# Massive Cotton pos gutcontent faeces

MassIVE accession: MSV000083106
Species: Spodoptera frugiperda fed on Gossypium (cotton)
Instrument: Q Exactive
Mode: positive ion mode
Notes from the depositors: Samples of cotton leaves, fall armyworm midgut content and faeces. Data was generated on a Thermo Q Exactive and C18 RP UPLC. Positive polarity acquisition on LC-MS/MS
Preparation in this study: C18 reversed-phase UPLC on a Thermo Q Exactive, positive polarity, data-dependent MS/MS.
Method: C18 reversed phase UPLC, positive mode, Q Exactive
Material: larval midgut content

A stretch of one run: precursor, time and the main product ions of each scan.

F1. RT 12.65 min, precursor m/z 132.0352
79.000; 21
79.997; 13
88.005; 100
89.003; 69
91.009; 5
97.010; 12
98.008; 8
111.021; 5
115.964; 14
117.960; 7

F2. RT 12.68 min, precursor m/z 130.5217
67.936; 15
76.002; 48
77.999; 14
85.007; 100
87.005; 19
89.940; 14
97.015; 12
107.951; 12
108.023; 79
126.972; 68

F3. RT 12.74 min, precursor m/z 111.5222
58.985; 2
78.898; 2
79.000; 30
79.997; 19
88.005; 100
89.003; 75
89.040; 2
97.010; 7
98.008; 6

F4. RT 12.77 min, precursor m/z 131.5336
78.933; 2
79.000; 32
79.018; 4
88.005; 100
97.010; 8
111.021; 5
115.965; 15

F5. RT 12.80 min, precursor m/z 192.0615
68.983; 5
82.014; 6
86.993; 5
96.996; 7
100.025; 6
110.009; 33
123.965; 9
128.020; 100
146.030; 12
151.035; 20

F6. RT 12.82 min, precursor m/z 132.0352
79.000; 25
79.997; 17
88.005; 100
89.003; 69
97.010; 9
98.008; 9
100.014; 7
111.021; 7
115.964; 18
117.960; 9

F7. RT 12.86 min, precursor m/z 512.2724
166.946; 11
176.930; 6
194.941; 97
212.951; 33
217.957; 100
219.984; 5
235.967; 15
248.015; 5
258.983; 10
334.110; 5

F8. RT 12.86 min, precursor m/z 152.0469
79.000; 23
79.018; 8
88.005; 100
91.009; 4
97.010; 13
100.014; 7
111.021; 50
115.964; 13
133.975; 9
138.980; 9

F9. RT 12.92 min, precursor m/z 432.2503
52.980; 5
73.047; 6
81.070; 6
175.016; 25
275.068; 12
331.130; 100
387.193; 68
388.313; 17
388.813; 10
399.820; 8

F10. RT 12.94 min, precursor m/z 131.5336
78.099; 3
79.000; 29
88.005; 100
97.010; 4
111.021; 4
115.964; 17
116.972; 3

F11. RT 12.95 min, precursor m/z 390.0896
168.925; 27
186.936; 27
203.938; 17
209.928; 28
250.967; 27
264.982; 30
293.014; 25
326.048; 100
344.058; 85
349.064; 34

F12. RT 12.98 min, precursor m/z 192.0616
72.045; 5
82.014; 7
96.996; 8
100.025; 6
110.009; 34
123.965; 11
128.020; 100
146.030; 8
151.035; 16
169.035; 5

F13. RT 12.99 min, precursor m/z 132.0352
79.000; 24
79.997; 11
88.005; 100
89.003; 62
97.010; 12
98.008; 8
100.014; 5
112.018; 4
115.964; 17
117.960; 10

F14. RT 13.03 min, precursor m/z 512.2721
166.946; 15
194.941; 100
212.951; 41
217.957; 92
219.985; 9
234.000; 7
235.967; 16
242.033; 5
258.983; 10
415.196; 5

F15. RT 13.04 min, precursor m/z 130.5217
67.935; 14
76.002; 40
77.999; 17
85.007; 100
87.005; 24
88.010; 23
97.015; 28
107.951; 13
108.023; 66
126.972; 63

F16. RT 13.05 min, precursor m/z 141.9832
59.931; 14
61.942; 3
73.973; 3
100.957; 11
118.968; 100
128.963; 3
141.983; 19

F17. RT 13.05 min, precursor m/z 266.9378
119.049; 5
174.901; 5
185.128; 29
194.134; 100
202.895; 23
203.139; 88
212.144; 10
220.906; 33
226.155; 5
243.922; 6

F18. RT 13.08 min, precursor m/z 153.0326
79.997; 23
88.005; 14
89.003; 100
98.008; 10
100.014; 12
101.012; 7
112.018; 51
117.960; 11
135.970; 7
140.975; 9

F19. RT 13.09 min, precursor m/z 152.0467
69.994; 5
79.000; 24
79.018; 6
88.005; 100
97.010; 12
100.014; 8
111.021; 51
115.964; 13
133.975; 9
138.980; 10

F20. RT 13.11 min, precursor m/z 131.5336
79.000; 46
88.005; 100
91.009; 3
93.003; 4
97.010; 12
100.014; 3
111.021; 6
115.964; 17
116.972; 5
124.932; 3

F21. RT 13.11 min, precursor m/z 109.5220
68.994; 2
72.938; 2
74.998; 3
77.002; 2
77.999; 100
86.007; 2
87.005; 79
89.009; 2
96.010; 1

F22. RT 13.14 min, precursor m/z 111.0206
77.999; 3
79.000; 30
88.005; 100
97.010; 11
111.020; 3

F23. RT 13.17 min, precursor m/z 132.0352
79.000; 28
79.018; 5
79.997; 15
88.005; 100
89.003; 72
97.010; 12
98.008; 8
111.021; 11
115.964; 19
117.960; 7

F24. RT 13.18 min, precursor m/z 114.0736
62.024; 40
71.030; 100
72.938; 15
73.047; 15
79.055; 4
81.996; 29
90.948; 5
91.001; 36
91.058; 16
94.046; 3

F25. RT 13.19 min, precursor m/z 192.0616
72.045; 4
82.014; 8
96.996; 8
100.025; 7
110.009; 31
118.984; 5
123.965; 9
128.020; 100
146.030; 13
151.035; 18

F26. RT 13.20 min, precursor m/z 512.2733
166.946; 10
194.941; 91
205.969; 6
212.951; 37
217.957; 100
219.985; 6
234.001; 7
235.967; 16
258.983; 8
433.205; 5

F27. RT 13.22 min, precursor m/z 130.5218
67.935; 19
76.002; 25
77.999; 15
85.007; 100
87.005; 20
89.940; 11
97.015; 12
107.951; 9
108.023; 54
126.972; 67

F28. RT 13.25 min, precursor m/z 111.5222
54.036; 2
79.000; 32
79.997; 20
88.005; 100
89.003; 60
91.006; 2
97.010; 9
98.008; 6

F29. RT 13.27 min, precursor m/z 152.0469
79.000; 23
79.018; 7
88.005; 100
91.009; 4
97.010; 13
100.014; 8
111.021; 55
115.964; 14
133.975; 9
138.980; 9

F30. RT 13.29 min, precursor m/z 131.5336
59.080; 3
62.913; 3
68.966; 3
72.062; 4
79.000; 42
88.005; 100
97.010; 7
111.021; 5
115.964; 20

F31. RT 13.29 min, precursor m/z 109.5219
68.994; 4
71.941; 1
72.938; 4
77.002; 3
77.999; 100
86.007; 3
87.005; 84
89.009; 2
90.948; 1

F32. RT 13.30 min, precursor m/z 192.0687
72.045; 6
82.014; 6
96.996; 8
100.025; 7
110.009; 31
123.965; 10
128.020; 100
146.030; 12
151.035; 19
192.069; 31

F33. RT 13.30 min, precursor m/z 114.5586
62.024; 33
71.030; 100
80.035; 4
81.996; 9
82.995; 6
83.038; 4
91.001; 12
91.058; 8
92.000; 5
94.046; 4

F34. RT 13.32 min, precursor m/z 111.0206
77.999; 4
79.000; 32
87.004; 3
88.005; 100
97.010; 13

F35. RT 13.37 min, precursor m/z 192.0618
72.045; 6
82.014; 6
96.996; 7
100.025; 6
110.009; 31
123.965; 10
128.020; 100
146.030; 10
150.022; 5
151.035; 18

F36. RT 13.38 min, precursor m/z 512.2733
100.072; 4
166.946; 11
194.941; 95
205.970; 5
212.951; 27
217.957; 100
219.985; 5
235.967; 13
258.984; 9
415.197; 6

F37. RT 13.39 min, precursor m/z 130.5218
67.936; 11
76.002; 35
77.999; 26
85.007; 100
87.005; 27
88.010; 13
97.015; 21
108.023; 66
113.964; 10
126.972; 69

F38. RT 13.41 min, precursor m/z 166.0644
83.930; 5
84.012; 14
102.022; 27
115.964; 6
120.033; 6
121.987; 2
124.957; 7
124.978; 3
125.038; 6
142.967; 100

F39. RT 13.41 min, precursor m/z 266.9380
184.885; 4
185.129; 26
194.134; 100
202.896; 19
203.139; 80
212.144; 11
220.906; 27
226.155; 8
238.917; 4
243.922; 7

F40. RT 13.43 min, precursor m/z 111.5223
56.965; 2
79.000; 37
79.997; 26
88.005; 100
89.003; 85
91.006; 3
91.009; 3
97.010; 11
98.008; 9

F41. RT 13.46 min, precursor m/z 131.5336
79.000; 31
88.005; 100
97.010; 11
115.964; 12
122.031; 3
123.935; 3

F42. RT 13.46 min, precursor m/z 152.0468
69.994; 4
79.000; 24
79.018; 6
88.005; 100
97.010; 12
100.014; 7
111.021; 59
115.964; 15
133.975; 9
138.980; 9

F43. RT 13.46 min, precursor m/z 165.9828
83.931; 6
84.012; 13
102.022; 27
115.964; 9
120.033; 9
121.987; 5
124.957; 5
125.038; 6
142.967; 100
165.983; 16

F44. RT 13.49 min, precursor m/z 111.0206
63.930; 4
79.000; 30
79.882; 3
88.005; 100
90.976; 3
97.010; 6

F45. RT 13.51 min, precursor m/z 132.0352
79.000; 25
79.997; 16
88.005; 100
89.003; 70
97.010; 10
98.008; 10
111.021; 7
115.964; 16
116.972; 6
117.960; 10

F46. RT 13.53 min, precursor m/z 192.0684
82.014; 8
96.996; 8
100.025; 7
110.009; 30
123.965; 7
128.020; 100
146.030; 11
151.035; 16
169.035; 4
192.069; 32

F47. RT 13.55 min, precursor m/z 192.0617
72.045; 4
82.014; 5
96.996; 7
100.025; 7
110.009; 32
118.984; 4
123.965; 9
128.019; 100
146.030; 12
151.035; 17

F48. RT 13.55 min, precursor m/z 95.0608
62.024; 4
63.023; 42
67.055; 2
71.030; 10
72.029; 100
74.033; 3
81.034; 3
83.015; 1
83.038; 3
84.012; 3

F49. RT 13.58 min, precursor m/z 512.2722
166.946; 10
176.930; 4
194.941; 100
212.951; 22
216.013; 9
217.957; 85
234.000; 6
235.967; 12
258.983; 9
415.197; 5

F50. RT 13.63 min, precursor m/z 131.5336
52.062; 2
58.046; 2
58.921; 2
79.000; 38
88.005; 100
97.010; 9
100.014; 3
111.021; 4
115.964; 20
116.972; 5

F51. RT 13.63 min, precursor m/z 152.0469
79.000; 23
79.018; 6
88.005; 100
91.009; 4
97.010; 13
100.014; 8
111.021; 56
115.964; 12
133.975; 8
138.980; 9

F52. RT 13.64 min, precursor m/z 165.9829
83.930; 4
84.012; 11
102.022; 26
115.964; 6
120.033; 9
124.957; 4
124.978; 4
125.038; 7
142.967; 100
165.983; 20

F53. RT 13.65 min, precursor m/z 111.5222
50.989; 2
79.000; 34
79.019; 4
79.997; 19
88.005; 100
89.003; 85
91.007; 4
97.010; 9
98.008; 8

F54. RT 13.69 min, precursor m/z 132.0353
79.000; 21
79.997; 18
88.005; 100
89.003; 58
97.010; 10
98.008; 6
111.021; 6
112.018; 6
115.964; 14
117.960; 11

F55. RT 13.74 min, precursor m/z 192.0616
82.014; 6
96.996; 10
100.025; 5
110.009; 31
118.984; 5
123.965; 7
128.020; 100
146.030; 11
150.022; 4
151.035; 16

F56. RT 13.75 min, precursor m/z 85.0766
58.066; 13
68.050; 13
85.077; 100

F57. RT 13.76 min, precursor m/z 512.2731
111.026; 4
166.946; 9
176.930; 7
194.941; 100
212.951; 28
217.957; 86
219.985; 7
235.967; 19
258.983; 13
415.196; 6

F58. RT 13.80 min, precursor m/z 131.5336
57.947; 3
58.998; 3
79.000; 37
80.867; 3
88.005; 100
91.009; 3
93.003; 3
97.010; 8
115.964; 18

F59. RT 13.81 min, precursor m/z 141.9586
59.931; 12
100.957; 10
118.968; 100

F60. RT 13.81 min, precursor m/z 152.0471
69.994; 4
79.000; 25
79.018; 6
88.005; 100
97.010; 11
100.014; 8
111.021; 56
115.964; 14
133.975; 8
138.980; 9

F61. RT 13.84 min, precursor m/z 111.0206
79.000; 35
88.005; 100
91.006; 4
97.010; 11

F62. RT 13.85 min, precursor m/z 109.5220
68.994; 2
71.941; 1
72.938; 3
77.002; 3
77.999; 100
86.007; 2
87.005; 81
89.998; 1
90.948; 2

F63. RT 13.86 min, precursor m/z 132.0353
79.000; 29
79.997; 16
88.005; 100
89.003; 55
97.010; 8
100.014; 6
111.021; 5
112.018; 5
115.964; 13
117.960; 11

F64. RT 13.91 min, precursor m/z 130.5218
67.936; 26
76.002; 40
77.999; 18
85.007; 100
87.005; 22
88.010; 12
97.016; 13
108.023; 69
108.962; 8
126.972; 84

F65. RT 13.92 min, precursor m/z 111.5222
57.935; 3
60.057; 3
70.066; 2
79.000; 30
79.997; 23
88.005; 100
89.002; 68
97.010; 9
98.008; 6
110.003; 3

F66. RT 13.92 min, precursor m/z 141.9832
59.931; 11
100.957; 10
113.964; 2
118.968; 100
128.963; 4
141.984; 18

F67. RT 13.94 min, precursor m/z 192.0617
72.045; 5
82.014; 6
96.996; 11
100.025; 6
110.009; 33
123.965; 10
128.020; 100
146.030; 10
151.035; 21
169.035; 6

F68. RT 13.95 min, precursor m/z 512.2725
166.946; 13
176.930; 10
194.941; 95
205.969; 4
212.951; 34
217.957; 100
235.967; 16
258.983; 10
415.196; 5
440.046; 4

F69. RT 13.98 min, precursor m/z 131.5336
55.976; 2
79.000; 36
88.005; 100
97.010; 7
100.014; 3
111.020; 6
115.964; 17

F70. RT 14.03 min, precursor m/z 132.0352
79.000; 27
79.997; 18
88.005; 100
89.003; 71
97.010; 9
98.008; 6
111.021; 7
112.018; 7
115.964; 16
117.960; 9

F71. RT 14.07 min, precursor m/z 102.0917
56.965; 17
60.045; 100
70.013; 11
79.080; 4

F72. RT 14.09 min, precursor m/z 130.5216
67.935; 27
76.002; 28
77.999; 26
85.007; 100
87.005; 27
88.010; 10
97.015; 22
108.023; 57
126.972; 84
128.964; 11

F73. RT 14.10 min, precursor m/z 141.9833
59.931; 12
63.969; 2
86.880; 2
100.957; 14
118.968; 100
128.963; 3
141.983; 11

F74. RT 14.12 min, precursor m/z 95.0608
54.035; 2
62.024; 5
63.023; 38
67.055; 3
71.030; 12
72.029; 100
74.033; 2
81.034; 2
83.038; 6
84.012; 3

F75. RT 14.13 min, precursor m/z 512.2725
166.946; 9
176.931; 4
194.941; 94
212.951; 29
217.957; 100
219.986; 6
234.001; 4
235.967; 15
258.983; 9
415.196; 5

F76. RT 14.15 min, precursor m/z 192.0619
72.045; 4
82.014; 8
96.996; 11
100.025; 8
110.009; 29
123.965; 8
128.019; 100
146.030; 9
151.035; 17
169.035; 5

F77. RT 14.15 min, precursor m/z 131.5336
58.084; 3
79.000; 55
88.005; 100
97.010; 5
115.964; 21
116.972; 3

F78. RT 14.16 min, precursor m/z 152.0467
69.994; 3
79.000; 23
79.018; 5
88.005; 100
97.010; 14
100.014; 8
111.021; 60
115.964; 14
133.975; 9
138.980; 10

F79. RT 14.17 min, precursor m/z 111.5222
69.994; 3
72.065; 2
79.000; 34
79.997; 19
88.005; 100
89.003; 58
97.010; 7
98.008; 5

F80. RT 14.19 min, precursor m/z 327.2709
69.071; 7
77.006; 58
95.016; 87
106.911; 6
118.032; 12
153.016; 7
244.885; 10
262.895; 18
309.261; 6
327.271; 100

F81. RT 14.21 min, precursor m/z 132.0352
79.000; 22
79.997; 14
88.005; 100
89.003; 66
97.010; 8
98.008; 6
100.014; 6
111.021; 5
115.964; 15
117.960; 11

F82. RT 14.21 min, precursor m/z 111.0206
79.000; 33
87.004; 5
88.005; 100
97.010; 8

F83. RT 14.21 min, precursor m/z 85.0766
51.013; 4
51.979; 4
58.066; 7
62.051; 3
68.050; 8
74.991; 4
85.077; 100

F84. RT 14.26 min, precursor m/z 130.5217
66.997; 9
67.935; 12
76.002; 21
77.999; 15
85.007; 100
87.005; 29
97.015; 11
108.023; 67
113.964; 12
126.972; 79

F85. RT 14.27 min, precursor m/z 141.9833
59.931; 12
72.935; 2
85.024; 2
100.957; 11
115.011; 3
115.915; 2
118.100; 2
118.968; 100
123.034; 2
141.984; 15

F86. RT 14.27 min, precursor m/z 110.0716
68.994; 1
72.938; 3
74.998; 1
77.999; 100
87.005; 80
90.009; 1
90.948; 1
96.010; 1
99.014; 1
110.072; 5

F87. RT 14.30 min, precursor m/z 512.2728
166.946; 15
176.930; 7
194.941; 100
212.951; 31
217.957; 87
219.985; 5
234.000; 4
234.234; 4
235.968; 14
258.984; 11

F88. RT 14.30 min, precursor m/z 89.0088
60.045; 100
61.042; 18
61.048; 97
72.045; 28

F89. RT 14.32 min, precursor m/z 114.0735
62.025; 34
71.030; 100
72.938; 17
73.047; 17
80.035; 4
81.996; 35
90.948; 5
91.001; 44
91.058; 22
94.046; 5

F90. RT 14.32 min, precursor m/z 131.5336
69.994; 3
78.003; 3
79.000; 40
88.005; 100
97.010; 8
100.014; 4
111.021; 7
115.964; 18
116.972; 4

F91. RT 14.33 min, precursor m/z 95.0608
54.035; 2
62.024; 4
63.023; 40
67.055; 4
71.030; 11
72.029; 100
74.033; 2
81.034; 3
83.038; 7
84.012; 4

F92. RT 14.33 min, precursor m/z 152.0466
69.994; 4
79.000; 24
79.018; 5
88.005; 100
97.010; 12
100.014; 8
111.021; 62
115.964; 14
133.975; 8
138.980; 9

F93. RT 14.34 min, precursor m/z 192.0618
82.014; 8
96.996; 11
100.025; 5
110.009; 31
118.984; 5
123.965; 8
128.020; 100
146.030; 10
150.022; 5
151.035; 17

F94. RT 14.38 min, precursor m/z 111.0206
79.000; 42
88.005; 100
92.859; 3
95.003; 3
97.010; 6

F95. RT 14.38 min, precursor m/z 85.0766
58.066; 7
68.050; 10
75.009; 5
85.077; 100

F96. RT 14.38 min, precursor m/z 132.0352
79.000; 21
79.997; 16
88.005; 100
89.003; 66
97.010; 10
98.008; 7
112.019; 6
115.964; 20
116.972; 4
117.960; 8

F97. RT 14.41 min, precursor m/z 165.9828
83.930; 5
84.012; 12
102.022; 20
115.964; 4
116.972; 3
120.033; 4
121.987; 3
124.957; 4
142.967; 100
165.983; 21

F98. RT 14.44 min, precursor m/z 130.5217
67.936; 9
76.002; 33
77.999; 10
85.007; 100
87.005; 10
88.010; 9
97.018; 12
108.023; 73
113.964; 11
126.972; 68

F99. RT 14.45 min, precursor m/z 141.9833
56.026; 2
59.931; 13
76.033; 2
76.038; 2
85.873; 2
96.976; 2
100.957; 13
118.968; 100
128.963; 3
141.984; 11

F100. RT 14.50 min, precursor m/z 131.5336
50.035; 2
55.009; 2
60.890; 2
69.994; 3
79.000; 28
79.018; 5
88.005; 100
97.010; 5
111.021; 7
115.964; 14

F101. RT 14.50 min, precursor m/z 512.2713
166.946; 10
176.931; 5
194.941; 73
205.969; 5
212.951; 23
217.957; 100
234.000; 5
235.967; 12
258.983; 11
415.197; 6

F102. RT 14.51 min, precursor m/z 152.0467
69.994; 4
79.000; 24
79.018; 4
88.005; 100
97.010; 12
100.014; 8
111.021; 64
115.964; 15
133.975; 9
138.980; 11

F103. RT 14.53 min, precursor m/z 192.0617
72.045; 8
82.014; 5
96.996; 13
100.025; 9
110.009; 33
123.965; 8
128.020; 100
146.030; 11
150.022; 5
151.035; 21

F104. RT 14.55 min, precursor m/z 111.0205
69.919; 4
77.999; 7
79.000; 39
87.005; 6
88.005; 100
97.010; 7

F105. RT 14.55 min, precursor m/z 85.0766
56.050; 1
58.029; 4
58.066; 11
68.050; 11
85.077; 100

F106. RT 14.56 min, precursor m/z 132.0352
79.000; 29
79.997; 18
88.005; 100
89.003; 70
97.010; 9
98.008; 9
100.014; 7
112.018; 7
115.964; 16
117.960; 11

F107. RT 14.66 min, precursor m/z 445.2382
167.056; 2
316.195; 10
334.205; 5
342.210; 100
360.221; 35
383.238; 9
384.221; 26
401.247; 13
402.232; 3
445.245; 44

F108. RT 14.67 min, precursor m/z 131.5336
57.003; 3
69.994; 4
79.000; 28
88.005; 100
97.010; 16
106.864; 3
111.021; 7
115.964; 11
116.972; 4

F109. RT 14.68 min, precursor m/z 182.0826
96.972; 12
98.962; 9
112.967; 25
116.972; 45
117.975; 13
117.980; 10
139.988; 100
140.962; 22
140.996; 26
158.972; 17

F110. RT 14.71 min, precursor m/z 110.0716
68.994; 3
72.938; 2
74.998; 1
77.999; 100
87.005; 79
89.009; 1
90.009; 1
90.948; 1
96.010; 1
110.071; 5

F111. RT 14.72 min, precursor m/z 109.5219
68.994; 2
72.938; 3
74.998; 1
77.002; 3
77.999; 100
86.007; 2
87.005; 75

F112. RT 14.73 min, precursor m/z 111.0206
70.066; 4
76.964; 3
77.999; 7
79.000; 33
80.096; 3
87.005; 9
88.005; 100
97.010; 9
109.129; 3

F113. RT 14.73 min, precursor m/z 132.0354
79.000; 31
79.997; 15
88.005; 100
89.003; 65
97.010; 12
98.008; 8
111.021; 5
112.018; 7
115.964; 18
117.960; 8

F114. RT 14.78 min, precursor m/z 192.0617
72.045; 8
78.985; 6
82.014; 7
96.996; 14
110.009; 34
123.965; 7
128.019; 100
146.030; 11
150.022; 6
151.035; 22

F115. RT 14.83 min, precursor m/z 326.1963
137.009; 20
153.004; 45
155.019; 13
171.014; 79
219.087; 21
221.102; 27
237.097; 72
261.895; 22
285.170; 15
303.181; 100

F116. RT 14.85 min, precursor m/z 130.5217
66.997; 14
76.002; 46
77.999; 21
85.008; 100
87.004; 27
88.040; 15
97.015; 16
108.023; 91
110.021; 16
126.972; 83

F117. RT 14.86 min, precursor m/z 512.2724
166.946; 11
194.941; 100
205.970; 5
212.951; 24
216.008; 6
216.021; 8
217.957; 89
219.985; 6
235.968; 13
258.983; 12

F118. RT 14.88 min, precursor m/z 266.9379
57.071; 2
116.968; 3
180.118; 2
185.129; 24
194.134; 100
202.896; 7
203.139; 87
212.144; 9
220.906; 8
226.155; 9
